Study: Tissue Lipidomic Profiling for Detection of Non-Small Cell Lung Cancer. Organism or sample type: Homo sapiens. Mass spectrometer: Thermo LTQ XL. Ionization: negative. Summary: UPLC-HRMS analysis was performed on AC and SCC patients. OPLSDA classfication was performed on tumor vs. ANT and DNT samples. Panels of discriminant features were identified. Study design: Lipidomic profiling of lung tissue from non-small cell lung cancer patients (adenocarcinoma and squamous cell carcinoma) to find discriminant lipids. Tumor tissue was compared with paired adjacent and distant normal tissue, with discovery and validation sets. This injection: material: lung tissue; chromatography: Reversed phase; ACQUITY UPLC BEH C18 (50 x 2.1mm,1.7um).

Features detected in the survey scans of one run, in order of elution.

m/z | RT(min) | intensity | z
433.344 | 3.06 | 1.1e5 | -
491.319 | 3.06 | 1.1e5 | -
446.330 | 3.06 | 1.1e5 | -
447.347 | 3.06 | 9.8e4 | -
353.200 | 3.06 | 8.9e4 | -
232.931 | 3.06 | 8.1e4 | -
311.201 | 3.06 | 8.0e4 | -
166.013 | 3.06 | 7.9e4 | -
355.321 | 3.06 | 7.6e4 | -
179.020 | 3.06 | 6.0e4 | -
101.735 | 3.06 | 5.8e4 | -
109.998 | 3.06 | 5.8e4 | -
435.347 | 3.06 | 5.3e4 | -
285.206 | 3.06 | 5.2e4 | -
589.446 | 3.06 | 5.1e4 | -
467.373 | 3.06 | 4.9e4 | -
451.324 | 3.06 | 4.9e4 | -
526.106 | 3.06 | 4.8e4 | -
804.517 | 3.06 | 4.6e4 | -
219.015 | 3.06 | 4.2e4 | -
106.847 | 3.06 | 4.0e4 | -
579.360 | 3.06 | 3.9e4 | -
287.113 | 3.06 | 3.8e4 | -
192.022 | 3.06 | 3.8e4 | -
106.958 | 3.06 | 3.7e4 | -
200.056 | 3.06 | 3.5e4 | -
479.319 | 3.08 | 3.6e5 | 1
475.378 | 3.08 | 3.4e5 | 1
154.061 | 3.08 | 2.9e5 | -
459.326 | 3.08 | 2.7e5 | -
461.143 | 3.08 | 2.4e5 | 1
460.346 | 3.08 | 2.2e5 | -
309.279 | 3.08 | 2.2e5 | -
242.175 | 3.08 | 1.9e5 | -
181.070 | 3.08 | 1.6e5 | -
522.321 | 3.08 | 1.5e5 | -
167.020 | 3.08 | 1.5e5 | -
379.321 | 3.08 | 1.4e5 | -
339.199 | 3.08 | 1.2e5 | -
591.463 | 3.08 | 1.1e5 | -
